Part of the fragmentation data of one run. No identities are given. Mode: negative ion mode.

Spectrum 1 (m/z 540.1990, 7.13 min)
- (120.0098 8%)
- (157.0586 8%)
- (175.0168 23%)
- (243.0333 15%)
- (272.9547 15%)
- (296.0414 23%)
- (346.0369 8%)
- (407.9969 8%)
- (426.0214 15%)
- (540.1954 100%)

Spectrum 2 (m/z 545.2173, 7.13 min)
- (96.0114 75%)
- (179.0419 25%)
- (227.1084 25%)
- (243.0246 50%)
- (293.1257 25%)
- (297.0286 25%)
- (299.0955 100%)
- (318.0071 25%)
- (324.1379 50%)
- (545.2234 100%)

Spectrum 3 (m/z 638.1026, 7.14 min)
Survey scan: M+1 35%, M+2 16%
- (296.0414 50%)
- (299.0809 50%)
- (299.0955 50%)
- (361.9805 50%)
- (361.9992 100%)
- (417.0006 100%)
- (417.0264 100%)
- (435.0273 50%)

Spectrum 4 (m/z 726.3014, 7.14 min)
- (225.0527 32%)
- (300.0439 16%)
- (461.1668 16%)
- (478.1736 16%)
- (505.2033 32%)
- (505.2222 16%)
- (545.2168 16%)
- (682.2488 32%)
- (682.2928 48%)
- (726.3088 100%)

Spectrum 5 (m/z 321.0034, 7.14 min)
- (41.9999 9%)
- (58.0294 4%)
- (59.0161 22%)
- (78.9606 100%)
- (83.0130 4%)
- (96.9624 4%)
- (100.0429 22%)
- (101.0263 4%)
- (125.0332 9%)
- (284.9748 9%)

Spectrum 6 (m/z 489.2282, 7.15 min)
- (128.0316 32%)
- (131.0477 32%)
- (181.0593 16%)
- (225.0506 100%)
- (243.0333 65%)
- (300.1657 49%)
- (329.1560 16%)
- (330.1255 16%)
- (445.2090 32%)
- (487.2187 32%)

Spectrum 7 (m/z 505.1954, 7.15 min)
- (59.0118 25%)
- (128.0332 25%)
- (145.0584 25%)
- (146.0416 25%)
- (171.0062 25%)
- (225.0443 25%)
- (227.1000 25%)
- (358.1277 50%)
- (376.1518 75%)
- (505.1906 100%)

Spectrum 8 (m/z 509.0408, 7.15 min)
- (78.9568 8%)
- (225.0907 4%)
- (243.0267 100%)
- (243.0968 4%)
- (318.0146 4%)
- (326.9571 4%)
- (331.0989 4%)
- (344.9738 24%)
- (358.1331 4%)
- (376.1490 4%)

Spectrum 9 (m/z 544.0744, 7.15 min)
- (64.9506 25%)
- (120.0082 25%)
- (128.0332 25%)
- (175.0242 75%)
- (185.0516 50%)
- (203.0648 25%)
- (243.0246 75%)
- (296.0317 75%)
- (318.0121 100%)
- (318.0347 25%)

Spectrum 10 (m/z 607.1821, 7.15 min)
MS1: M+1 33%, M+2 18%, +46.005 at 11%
- (61.9877 100%)
- (179.0532 9%)
- (199.0105 9%)
- (318.0197 19%)
- (382.9077 9%)
- (384.9809 9%)
- (488.1838 9%)
- (509.0352 9%)

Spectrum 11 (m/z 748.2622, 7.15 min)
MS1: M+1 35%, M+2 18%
- (128.0316 16%)
- (195.0461 16%)
- (203.0568 100%)
- (443.1508 16%)
- (461.1819 16%)
- (505.0327 16%)
- (627.9894 16%)
- (682.1277 32%)
- (687.9273 16%)
- (748.2656 16%)

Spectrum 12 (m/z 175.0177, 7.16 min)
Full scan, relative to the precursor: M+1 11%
- (58.0294 50%)
- (59.0173 100%)

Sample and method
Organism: Homo sapiens
MS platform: ABI Sciex 6600 TripleTOF
Preparation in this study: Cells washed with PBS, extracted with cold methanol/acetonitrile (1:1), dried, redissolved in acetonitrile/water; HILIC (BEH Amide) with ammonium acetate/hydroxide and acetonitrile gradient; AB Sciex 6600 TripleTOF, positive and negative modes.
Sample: material: Cultured cells; genotype: wild type; strain: PLC/PRF/5 (PLC) hepatocellular carcinoma cell line; chromatography: HILIC; ACQUITY UPLC BEH Amide (100 x 2.1mm,1.7um)
Title: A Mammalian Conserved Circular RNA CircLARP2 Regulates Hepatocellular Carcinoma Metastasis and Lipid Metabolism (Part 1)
